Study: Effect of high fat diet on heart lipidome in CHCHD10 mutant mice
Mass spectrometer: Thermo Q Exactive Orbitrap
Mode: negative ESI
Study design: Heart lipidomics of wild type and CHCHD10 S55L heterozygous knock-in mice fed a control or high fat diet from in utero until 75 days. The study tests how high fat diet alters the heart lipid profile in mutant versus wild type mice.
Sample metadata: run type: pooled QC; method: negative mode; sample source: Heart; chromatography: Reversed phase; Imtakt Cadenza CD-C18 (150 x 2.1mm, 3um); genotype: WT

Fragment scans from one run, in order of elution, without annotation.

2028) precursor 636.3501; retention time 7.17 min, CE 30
(80.0629,42), (86.0556,41), (112.9855,1000), (113.0242,69), (137.9487,49), (140.1729,52), (283.2655,216), (400.0516,49), (410.1493,60), (414.9116,72), (486.3748,53)

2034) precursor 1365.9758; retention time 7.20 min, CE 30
(287.8140,1000), (408.7568,796), (736.5698,896), (943.2637,895), (1086.3494,973)

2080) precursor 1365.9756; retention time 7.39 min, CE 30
(56.3738,558), (81.6553,418), (91.8068,1000), (92.3374,513), (110.3885,582), (131.4175,616), (133.7611,560), (218.5731,576), (286.0174,732), (289.8238,550), (381.0267,606)

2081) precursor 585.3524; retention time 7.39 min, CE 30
(61.9881,1000), (283.2649,47)

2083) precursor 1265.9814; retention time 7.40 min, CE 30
(65.0386,655), (235.2340,735), (238.2626,1000), (599.1434,788), (653.3151,911), (1164.8774,916)

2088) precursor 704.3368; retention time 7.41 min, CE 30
(112.9856,1000), (180.9731,44)

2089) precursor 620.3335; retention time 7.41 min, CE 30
(78.9590,278), (96.9602,252), (96.9695,1000)

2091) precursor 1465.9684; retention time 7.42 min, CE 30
(50.0377,704), (68.8928,879), (80.0575,728), (142.9498,826), (339.9612,966), (359.3966,927), (541.1333,1000), (711.4969,988), (718.7543,928), (742.9028,981), (1022.9623,968)

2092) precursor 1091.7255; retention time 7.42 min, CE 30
(224.0694,104), (283.2641,1000), (508.3394,614)

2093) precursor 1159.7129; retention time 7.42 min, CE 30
(98.0337,42), (112.9856,1000), (131.1705,50), (172.0177,48), (172.7966,47), (283.2631,62), (329.3256,48), (341.7669,49), (520.5349,51)

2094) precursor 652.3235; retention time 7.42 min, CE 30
(61.9878,66), (63.9161,54), (89.0233,64), (95.9179,63), (101.0238,91), (128.9596,781), (283.2646,1000), (305.2653,79), (341.6969,89), (508.3417,573), (594.9320,91)

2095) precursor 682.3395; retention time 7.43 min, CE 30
(100.9336,52), (115.9206,1000), (130.9833,182), (158.8907,46), (158.9759,524)

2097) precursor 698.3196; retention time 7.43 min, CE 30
(146.9611,623), (174.9560,1000)

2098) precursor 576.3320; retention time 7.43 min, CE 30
(61.9881,1000), (263.9917,52), (371.7849,44), (546.0838,50)

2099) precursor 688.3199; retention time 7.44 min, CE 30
(73.9895,42), (76.0918,42), (94.9666,42), (96.9597,182), (96.9696,1000), (102.9542,40), (136.8562,49), (164.8888,79), (164.9270,180), (164.9575,394), (249.2011,46)

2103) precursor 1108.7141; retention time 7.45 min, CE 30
(61.9880,1000), (97.8599,61), (99.0198,47), (165.8598,52), (254.2032,51), (283.2651,60), (288.8434,54), (335.3341,68), (966.0674,66), (1024.6064,56)

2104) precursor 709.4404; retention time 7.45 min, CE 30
(142.0870,61), (186.0769,1000)

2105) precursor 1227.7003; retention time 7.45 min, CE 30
(75.1046,64), (111.0323,76), (112.9856,1000), (190.0010,69), (265.8715,72), (364.1855,74), (398.6789,75), (714.0784,75), (1123.5514,90), (1173.3573,95)

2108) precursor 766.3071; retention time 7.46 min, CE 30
(51.0017,46), (57.9276,49), (78.1119,59), (138.1226,64), (146.9615,93), (174.9558,1000), (314.9788,72)

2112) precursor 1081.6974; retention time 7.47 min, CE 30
(74.0588,43), (191.8579,49), (218.1463,52), (224.0683,83), (283.2642,1000), (492.1265,59), (508.3415,658), (522.9570,54), (549.5640,61), (637.9285,61), (684.1815,60)

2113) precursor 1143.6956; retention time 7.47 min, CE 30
(57.9691,68), (78.9587,126), (96.9600,200), (96.9696,1000), (131.0351,92), (228.2496,97), (252.7534,88), (586.1463,96), (955.2573,113)

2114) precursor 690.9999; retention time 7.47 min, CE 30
(64.0310,741), (160.0296,588), (352.7677,1000), (360.2756,671), (402.0637,733)

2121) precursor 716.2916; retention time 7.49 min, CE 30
(80.9593,107), (90.9334,1000), (145.1000,123), (146.9234,775), (176.0809,121), (176.1984,139), (192.9293,163), (346.6728,113), (361.4006,120), (458.7263,121)

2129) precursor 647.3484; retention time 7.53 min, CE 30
(59.9506,67), (78.9590,1000), (96.9696,117), (118.9157,79), (124.0074,737), (261.9084,89), (285.3426,80), (357.0887,654), (393.2626,97), (647.3474,390)

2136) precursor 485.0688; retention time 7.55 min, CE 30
(84.9151,162), (102.0782,151), (213.9646,163), (230.9765,185), (240.9980,226), (248.9887,935), (288.2927,1000), (307.0099,555), (327.0170,560), (387.0331,782), (418.4156,152), (427.1514,137)

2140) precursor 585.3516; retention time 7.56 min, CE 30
(61.9880,1000), (283.2639,49)

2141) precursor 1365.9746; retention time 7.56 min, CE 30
(59.9726,765), (422.2542,899), (552.9606,866), (605.2193,1000), (922.4908,897)

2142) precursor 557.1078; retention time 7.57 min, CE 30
(89.0428,1000), (96.9926,46), (540.0206,43)

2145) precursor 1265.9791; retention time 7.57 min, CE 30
(57.4090,679), (58.2732,706), (74.4892,695), (475.7206,1000)

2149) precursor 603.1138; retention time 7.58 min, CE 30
(89.0428,1000), (96.9925,45), (196.7766,41), (307.0110,48), (329.0514,46), (367.0273,151), (387.0348,178), (557.1070,74)

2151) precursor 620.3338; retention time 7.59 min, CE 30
(61.9880,382), (78.9590,321), (96.9601,264), (96.9695,1000)

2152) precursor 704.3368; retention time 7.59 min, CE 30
(96.9697,51), (112.9856,1000)

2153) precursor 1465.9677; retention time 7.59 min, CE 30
(59.9443,626), (74.0511,593), (78.0352,715), (142.8335,737), (296.2323,803), (494.2953,782), (708.0728,1000)

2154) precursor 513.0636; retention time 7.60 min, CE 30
(50.9725,812), (110.9843,911), (249.2415,945), (416.4582,1000)

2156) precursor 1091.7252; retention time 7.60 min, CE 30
(283.2338,44), (283.2643,1000), (508.3402,577)

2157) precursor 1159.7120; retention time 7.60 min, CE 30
(112.9857,1000), (124.9616,117), (132.8954,118), (234.8938,116), (280.3427,129), (283.2656,153), (305.1090,115), (508.3352,174), (509.1238,129), (612.5127,139), (612.9219,143), (810.2980,154), (842.1599,147)

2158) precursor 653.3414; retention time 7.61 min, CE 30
(61.9881,1000), (128.9599,70), (129.9754,501), (155.9491,49), (199.0371,49), (270.9544,46), (283.2652,51), (318.9291,45), (339.9710,53), (545.3210,73)

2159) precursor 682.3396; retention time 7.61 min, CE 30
(58.0425,41), (115.9206,1000), (130.9839,239), (158.8911,62), (158.9760,479), (164.1880,46), (202.1698,46), (307.0879,54), (418.7837,55)

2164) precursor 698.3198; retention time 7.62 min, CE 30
(76.0988,48), (136.8457,54), (137.0939,62), (146.9613,604), (174.9563,1000), (260.3141,59), (489.2687,59), (494.7617,61), (668.7512,61)

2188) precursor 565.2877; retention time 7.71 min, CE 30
(61.9880,302), (196.0379,120), (283.2643,1000), (284.2672,111), (480.3083,262), (481.3112,46), (565.2856,188)

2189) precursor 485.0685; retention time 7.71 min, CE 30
(61.8906,175), (87.0039,180), (183.1551,181), (183.7899,177), (198.8154,174), (246.8857,186), (249.9895,858), (288.2933,444), (308.0115,468), (310.0055,272), (328.0181,323), (368.0287,440), (388.0360,1000), (427.8694,246)

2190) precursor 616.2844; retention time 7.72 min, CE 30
(196.0380,142), (283.2641,1000), (480.3099,482), (548.2924,52)

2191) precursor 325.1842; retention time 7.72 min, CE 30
(153.9179,17), (183.0119,76), (325.1843,1000)

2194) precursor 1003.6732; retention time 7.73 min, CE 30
(196.0383,68), (283.2644,1000), (480.3124,310), (527.8478,45), (680.5615,47)

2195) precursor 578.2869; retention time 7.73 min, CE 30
(96.9599,203), (196.0379,97), (283.2643,1000), (480.3100,348)

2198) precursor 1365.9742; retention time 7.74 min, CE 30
(77.4815,225), (78.4201,198), (91.8041,250), (91.8094,1000), (135.6469,203), (243.8604,231), (464.3748,214), (787.0316,359)

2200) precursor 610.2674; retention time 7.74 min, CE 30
(70.0139,56), (78.9590,334), (164.0882,69), (164.9269,268), (166.0556,67), (196.0383,691), (223.9633,80), (244.9291,64), (258.1415,59), (279.9904,121), (283.2646,149), (298.0013,406), (304.2363,61), (317.8749,76), (351.0970,63), (403.1927,324), (518.2573,75), (564.2601,1000)

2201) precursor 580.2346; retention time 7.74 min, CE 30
(78.9590,919), (115.9210,177), (141.9601,461), (152.9960,1000), (179.8917,209), (180.8995,100), (196.8953,707), (222.9341,98), (235.9193,192), (283.2646,526), (284.2681,159), (399.1887,101), (463.1527,107), (520.1881,147), (536.2424,121), (544.2124,167), (552.1591,96), (580.2393,713)

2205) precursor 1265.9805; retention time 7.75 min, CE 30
(80.9565,776), (109.1043,739), (115.0807,707), (195.1754,913), (284.1722,808), (561.0375,894), (563.7719,938), (579.1464,853), (751.4024,935), (890.2762,807), (1253.5309,1000)

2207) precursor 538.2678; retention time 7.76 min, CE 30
(196.0378,47), (283.2641,1000), (480.3090,275), (538.2666,115)

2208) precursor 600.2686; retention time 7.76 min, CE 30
(78.9589,61), (96.9600,197), (196.0378,117), (283.2644,1000), (480.3095,332)

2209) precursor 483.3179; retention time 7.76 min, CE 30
(177.8221,41), (197.0422,51), (198.0419,43), (200.0333,40), (277.8981,43), (283.2636,344), (284.2677,1000), (285.2708,623), (286.2736,691), (288.0121,41), (330.3546,46), (358.7779,43), (363.1263,41), (404.8837,43), (483.3176,449)

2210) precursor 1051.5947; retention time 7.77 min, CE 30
(62.9668,47), (110.1421,43), (182.1167,48), (196.0386,70), (283.2641,1000), (480.3090,533), (513.9752,60), (570.2103,52)

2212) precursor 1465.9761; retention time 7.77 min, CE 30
(59.0362,72), (88.0251,80), (110.1129,88), (172.1889,88), (196.0386,135), (283.2643,1000), (284.2672,553), (480.3074,589), (481.3127,141), (963.2432,156), (1402.8649,129)

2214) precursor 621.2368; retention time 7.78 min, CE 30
(53.9203,82), (61.9880,180), (72.9343,81), (78.9589,673), (96.9695,145), (196.8948,137), (234.9341,117), (280.9758,180), (283.2634,133), (308.9724,134), (357.0908,208), (473.1996,358), (473.2733,101), (494.4624,118), (499.2179,209), (501.1947,107), (529.2266,1000)

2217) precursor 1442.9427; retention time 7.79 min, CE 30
(70.0456,43), (71.1015,50), (129.1110,53), (143.9689,61), (196.0378,114), (283.2645,1000), (480.3118,623), (1172.1532,62), (1270.7423,77)

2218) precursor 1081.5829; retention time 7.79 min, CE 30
(69.9805,71), (70.9453,66), (96.9600,115), (100.0036,66), (115.9208,166), (158.9754,87), (185.2348,84), (228.9480,79), (283.2636,1000), (330.7769,82), (480.3065,408), (511.2246,93), (582.4205,87)

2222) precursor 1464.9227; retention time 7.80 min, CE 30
(196.0370,66), (283.2642,1000), (480.3092,335), (755.0488,41), (863.0785,45), (877.3896,45)

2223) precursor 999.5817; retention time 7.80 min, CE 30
(196.0381,92), (283.2642,1000), (480.3091,354), (620.7205,61), (855.3462,60)

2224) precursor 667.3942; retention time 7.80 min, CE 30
(196.0376,118), (283.2642,1000), (480.3094,400)

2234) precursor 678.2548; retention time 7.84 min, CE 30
(196.0379,611), (196.1468,112), (298.0020,128), (307.9464,119), (403.1913,162), (413.2198,204), (526.5916,124), (564.2628,1000)

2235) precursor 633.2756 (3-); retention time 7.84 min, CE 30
(51.9760,104), (61.9879,448), (70.5987,114), (81.5846,95), (81.7658,103), (94.9415,106), (112.7825,119), (129.9765,112), (283.2621,1000), (284.2674,150), (464.3825,136), (480.3109,484), (481.3134,236), (531.1227,141), (565.2846,754), (607.9954,152), (627.3934,132), (1129.0519,158)

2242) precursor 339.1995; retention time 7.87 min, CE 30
(53.8971,19), (184.1086,21), (300.0245,24), (330.7945,24), (339.1998,1000)

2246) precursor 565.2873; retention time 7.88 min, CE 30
(61.9880,288), (196.0383,110), (283.2643,1000), (284.2680,97), (480.3105,238), (565.2876,131)

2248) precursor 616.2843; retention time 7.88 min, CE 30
(196.0379,138), (283.2643,1000), (480.3092,477), (548.2902,51)

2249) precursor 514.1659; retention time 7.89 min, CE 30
(74.1037,210), (99.9258,1000), (115.9208,529), (167.0343,238), (197.7987,284), (436.3582,257)

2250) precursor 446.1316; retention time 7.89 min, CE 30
(99.9256,130), (115.9211,62), (116.9285,135), (118.8997,1000), (118.9242,321), (134.8944,66), (135.9025,41), (446.1298,53)

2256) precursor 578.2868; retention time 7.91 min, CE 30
(96.9600,178), (196.0383,86), (283.2644,1000), (480.3094,376)

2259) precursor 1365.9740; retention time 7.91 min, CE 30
(53.0639,606), (60.0340,871), (88.1101,1000), (92.9774,966), (98.9524,793), (170.9108,867), (338.2191,929), (1056.4973,988)

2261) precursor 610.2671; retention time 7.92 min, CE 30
(78.9591,287), (159.2072,111), (164.9270,488), (196.0381,778), (223.9648,146), (298.0007,572), (403.1941,547), (438.3528,109), (511.6150,138), (537.0701,117), (564.2621,1000)

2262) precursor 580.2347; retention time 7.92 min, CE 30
(51.9202,151), (78.9589,887), (152.9958,1000), (196.8954,349), (283.2642,866), (444.7408,208), (503.1845,264), (527.7590,259), (544.2097,266), (580.2334,525)

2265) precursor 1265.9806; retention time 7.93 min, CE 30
(73.9974,640), (177.1468,701), (223.8538,682), (474.2712,1000), (743.9175,791), (1214.7526,916)

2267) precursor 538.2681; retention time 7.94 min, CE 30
(196.0381,83), (283.2643,1000), (480.3102,229), (538.2681,86)

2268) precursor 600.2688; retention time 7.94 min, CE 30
(78.9586,52), (96.9597,167), (96.9689,45), (196.0368,63), (210.1231,46), (283.2644,1000), (368.4315,52), (480.3081,273)
